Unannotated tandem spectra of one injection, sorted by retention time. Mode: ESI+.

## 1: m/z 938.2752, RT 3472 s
267.0546 : 5; 280.9780 : 10; 324.9670 : 3; 341.0659 : 15; 355.0558 : 43; 371.0604 : 15; 429.0459 : 100; 429.7344 : 5
445.0909 : 21; 503.0748 : 11; 519.1920 : 9; 577.0515 : 5; 651.1447 : 8; 667.1357 : 3; 681.3184 : 2; 888.3706 : 9
889.1647 : 52; 903.1776 : 26

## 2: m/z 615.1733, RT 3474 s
149.0435 : 21; 151.0395 : 15; 167.0546 : 9; 221.0819 : 16; 222.0833 : 14; 223.0784 : 27; 239.0929 : 14; 241.0894 : 12
283.0470 : 12; 284.0458 : 12; 285.0073 : 12; 286.0091 : 14; 287.0039 : 36; 288.0040 : 31; 289.0015 : 17; 300.0592 : 17
301.0568 : 20; 302.0561 : 24; 355.0630 : 9; 356.0667 : 32; 357.0649 : 77; 358.0652 : 100; 359.0626 : 60; 360.0628 : 49
405.9733 : 9; 418.0318 : 9; 421.9893 : 10; 423.9859 : 10

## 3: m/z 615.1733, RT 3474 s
221.0683 : 2; 222.1454 : 5; 223.0318 : 5; 225.0797 : 2; 253.0009 : 2; 269.0299 : 2; 282.0293 : 2; 282.9814 : 8
284.0425 : 4; 285.0074 : 2; 355.0366 : 8; 355.9902 : 29; 356.9838 : 57; 358.0247 : 100; 359.0922 : 66; 359.9870 : 47
373.1972 : 4; 374.1343 : 6; 375.1039 : 5; 376.1547 : 4; 420.1844 : 2; 494.1111 : 2; 550.5196 : 2; 582.0326 : 11
598.0681 : 9

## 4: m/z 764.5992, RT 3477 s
184.0300 : 100; 185.0063 : 28; 186.0237 : 12

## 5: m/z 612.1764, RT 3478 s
149.0434 : 19; 151.0395 : 3; 167.0545 : 6; 221.0824 : 26; 222.0831 : 5; 223.0786 : 13; 239.0929 : 14; 240.0925 : 5
241.0887 : 8; 281.0494 : 9; 282.0486 : 4; 283.0456 : 7; 285.0074 : 27; 286.0081 : 14; 287.0049 : 19; 299.0590 : 17
300.0593 : 11; 301.0573 : 14; 346.9689 : 4; 355.0671 : 58; 356.0679 : 34; 357.0652 : 100; 400.9796 : 4; 402.9809 : 11
415.0377 : 4; 417.0337 : 9; 419.9930 : 3; 420.9909 : 10

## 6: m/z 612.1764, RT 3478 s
220.9598 : 6; 266.9226 : 2; 280.9544 : 4; 282.0234 : 2; 283.0686 : 6; 354.9999 : 50; 356.0035 : 37; 356.9779 : 100
371.0418 : 2; 373.0417 : 5; 579.0454 : 7; 595.2003 : 4

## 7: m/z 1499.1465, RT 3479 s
706.6963 : 6; 720.4108 : 10; 732.7294 : 5; 734.5289 : 21; 735.7136 : 79; 736.6052 : 100; 737.6499 : 30; 746.3459 : 9
749.6783 : 4; 750.8804 : 3; 762.5629 : 15; 763.7274 : 72; 764.6779 : 49; 765.7368 : 14; 766.9971 : 6; 769.8042 : 3
777.5975 : 5; 778.6652 : 8; 779.5985 : 10; 796.6464 : 4; 860.5282 : 10; 888.5548 : 9; 918.7578 : 6; 919.7690 : 13
920.5858 : 3; 960.7815 : 6; 1248.0536 : 11; 1281.0944 : 12

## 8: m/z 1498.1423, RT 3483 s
721.5210 : 9; 734.6146 : 77; 735.5864 : 85; 736.6223 : 48; 746.5340 : 3; 748.9943 : 11; 749.8358 : 2; 750.7294 : 5
762.6888 : 68; 763.6655 : 100; 764.6244 : 63; 776.7972 : 4; 777.8088 : 22; 778.6881 : 8; 793.6132 : 4; 819.6625 : 7
848.9039 : 2; 849.8285 : 5; 859.7073 : 3; 866.7080 : 3; 917.6001 : 4; 918.7571 : 12; 919.5507 : 6; 945.7073 : 3
946.5892 : 6; 947.5874 : 14; 1117.0162 : 3; 1439.2739 : 15

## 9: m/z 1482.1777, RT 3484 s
720.5636 : 100; 721.6130 : 93; 734.6715 : 10; 735.6400 : 12; 762.5624 : 57; 763.6172 : 63; 764.5964 : 3; 765.4502 : 3
776.6404 : 10; 777.6484 : 15; 904.7284 : 5; 945.6855 : 8; 946.8186 : 7; 1423.4286 : 3; 1424.1298 : 7

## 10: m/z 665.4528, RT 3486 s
102.1069 : 2; 181.0296 : 2; 184.0703 : 2; 440.2001 : 3; 441.2072 : 3; 495.2646 : 10; 496.2659 : 48; 497.2682 : 59
551.3250 : 3; 552.3269 : 42; 553.3304 : 100; 608.3901 : 9; 609.3927 : 54; 665.4483 : 10

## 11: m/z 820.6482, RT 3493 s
184.0175 : 56; 635.6891 : 3; 679.5840 : 33; 760.8512 : 3; 761.6393 : 7; 762.5792 : 100; 763.4719 : 2; 777.6061 : 7
802.5854 : 4

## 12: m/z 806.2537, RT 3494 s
163.0597 : 3; 184.0718 : 45; 185.0753 : 4; 223.0621 : 3; 237.0775 : 100; 238.0780 : 24; 239.0739 : 24; 311.0950 : 5
312.0962 : 2

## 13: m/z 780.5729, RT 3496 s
184.0900 : 2; 387.2544 : 19; 388.2528 : 44; 389.2726 : 28; 392.2445 : 64; 393.2498 : 100; 394.2465 : 54; 611.6389 : 2
639.5552 : 31; 762.5835 : 37

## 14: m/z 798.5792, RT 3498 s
183.9861 : 11; 655.5793 : 7; 656.5693 : 12; 657.5677 : 100; 658.3165 : 3

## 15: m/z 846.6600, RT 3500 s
184.0695 : 58; 184.8468 : 3; 478.4321 : 4; 479.3510 : 3; 480.5370 : 2; 482.2816 : 2; 592.5338 : 2; 606.7701 : 3
636.5411 : 5; 660.7555 : 3; 661.8046 : 17; 663.5845 : 3; 705.6844 : 100; 706.7377 : 5; 785.4990 : 2; 786.7566 : 10
787.7317 : 15; 788.6552 : 76; 789.2914 : 5; 790.0178 : 4; 801.8827 : 4; 828.6949 : 5

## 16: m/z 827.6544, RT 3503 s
183.9944 : 100; 463.3801 : 5; 465.3844 : 5; 644.6711 : 4; 768.5515 : 24; 809.6656 : 28

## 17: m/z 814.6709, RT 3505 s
124.9991 : 3; 184.0720 : 100; 185.0755 : 19; 186.0762 : 12

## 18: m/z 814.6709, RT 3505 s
184.0020 : 100; 185.0078 : 30; 186.0413 : 17; 187.0671 : 2; 673.5751 : 16; 795.7728 : 2; 796.7120 : 25

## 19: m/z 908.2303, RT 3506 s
99.1015 : 3; 118.0774 : 4; 149.0437 : 24; 154.8153 : 3; 167.0534 : 9; 184.0725 : 19; 204.1129 : 3; 223.0623 : 18
225.0407 : 33; 233.0836 : 3; 252.7489 : 4; 266.9968 : 5; 268.9750 : 7; 281.0483 : 33; 283.0276 : 6; 285.0079 : 100
299.0593 : 69; 324.9857 : 5; 341.0175 : 22; 344.9776 : 5; 355.0675 : 65; 359.0254 : 51; 395.0517 : 3; 484.1488 : 3
506.6906 : 3; 569.7686 : 4; 637.8904 : 4

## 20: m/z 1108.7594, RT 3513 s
586.6027 : 4; 604.6455 : 41; 622.6870 : 8; 766.6830 : 5; 784.7112 : 2; 787.3510 : 5; 928.6786 : 10; 946.6825 : 14
1090.7495 : 100; 1091.8380 : 3

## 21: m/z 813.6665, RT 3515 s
183.9917 : 100; 184.9784 : 28; 185.9724 : 11; 795.6737 : 21

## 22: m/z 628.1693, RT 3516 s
178.9386 : 6; 192.9742 : 20; 206.9410 : 27; 238.8655 : 10; 252.9401 : 74; 262.2211 : 5; 264.2168 : 16; 266.9806 : 62
269.0912 : 3; 280.9334 : 13; 312.9410 : 19; 326.9660 : 85; 341.0699 : 56; 342.0261 : 3; 355.0413 : 10; 386.9813 : 37
400.9513 : 45; 414.9920 : 33; 429.1130 : 5; 460.9760 : 13; 475.0086 : 19; 488.9784 : 4; 534.8885 : 4; 563.1043 : 3
598.6519 : 5; 609.6373 : 3; 610.5861 : 100; 611.4752 : 3

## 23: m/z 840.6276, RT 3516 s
183.9792 : 100; 184.9674 : 27; 186.0423 : 7; 655.5172 : 29; 699.6034 : 4; 781.6184 : 2

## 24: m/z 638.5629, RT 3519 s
184.0892 : 3; 240.1220 : 3; 265.2261 : 3; 293.0890 : 2; 305.1170 : 2; 307.3474 : 4; 313.1643 : 12; 328.3179 : 2
337.2919 : 13; 338.2297 : 14; 339.3051 : 8; 340.3181 : 12; 341.3296 : 12; 352.3018 : 7; 367.2740 : 3; 382.2769 : 2
400.2138 : 2; 410.1924 : 2; 497.4214 : 6; 511.6113 : 3; 575.5265 : 9; 579.4592 : 5; 601.7224 : 2; 603.4630 : 83
604.1944 : 7; 620.4803 : 30; 621.4973 : 100; 622.9199 : 3

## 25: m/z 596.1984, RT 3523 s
149.0437 : 23; 167.0543 : 9; 207.0306 : 3; 207.0671 : 5; 209.0099 : 5; 211.0252 : 3; 221.0827 : 63; 223.0620 : 48
225.0411 : 100; 225.0823 : 3; 227.0204 : 10; 239.0931 : 41; 281.0493 : 14; 281.0859 : 6; 283.0280 : 8; 285.0073 : 8
285.0426 : 3; 295.1013 : 7; 299.0591 : 30; 341.0170 : 11; 344.9749 : 5; 355.0674 : 12; 359.0257 : 28; 415.0323 : 3
429.0881 : 2

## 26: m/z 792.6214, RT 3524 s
124.9990 : 8; 184.0719 : 100; 185.0754 : 32; 186.0761 : 29; 187.0796 : 7; 264.2662 : 4; 265.2699 : 5

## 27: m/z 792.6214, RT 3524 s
183.9847 : 100; 184.9809 : 44; 185.9778 : 39; 186.9903 : 10; 262.1886 : 5; 264.2680 : 6; 265.2556 : 6; 385.3380 : 4
386.2094 : 8; 387.3353 : 5; 389.2863 : 7; 404.2354 : 20; 406.3452 : 15; 407.2722 : 17; 408.2458 : 8; 610.8757 : 8
611.6063 : 14; 612.6236 : 31; 614.6789 : 5; 629.7548 : 4; 630.6844 : 8; 637.5309 : 4; 651.4638 : 62; 733.5991 : 10
749.5824 : 8; 762.5886 : 4; 774.5404 : 12; 792.6272 : 5

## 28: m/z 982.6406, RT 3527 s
355.6894 : 5; 359.0283 : 5; 382.2037 : 4; 400.2888 : 6; 422.1048 : 20; 430.1529 : 9; 430.9537 : 4; 497.3109 : 4
504.0723 : 7; 557.2291 : 4; 590.6062 : 9; 605.6410 : 12; 688.3815 : 6; 699.9686 : 4; 729.5936 : 8; 734.5538 : 5
762.6971 : 15; 764.6642 : 4; 788.6276 : 100; 789.5680 : 5; 799.6742 : 5; 818.5641 : 4; 863.8414 : 6; 884.4745 : 9
892.5876 : 4; 923.8914 : 7; 964.7109 : 18; 965.7625 : 11

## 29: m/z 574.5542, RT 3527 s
95.0850 : 2; 250.2512 : 13; 262.2510 : 100; 280.2616 : 18; 312.3223 : 2

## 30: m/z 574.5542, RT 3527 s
175.1821 : 2; 239.1451 : 7; 245.2118 : 4; 250.1954 : 3; 262.2058 : 99; 263.1400 : 15; 280.2556 : 9; 312.3763 : 5
313.3453 : 9; 319.2082 : 14; 335.3291 : 2; 501.4812 : 3; 544.5471 : 18; 556.5652 : 100; 557.6235 : 3

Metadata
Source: Mus musculus
Material: lung
Strain: C57BL/6J
Method: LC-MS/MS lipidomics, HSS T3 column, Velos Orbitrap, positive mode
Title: Lipidomics reveals dramatic lipid compositional changes in the maturing postnatal lung
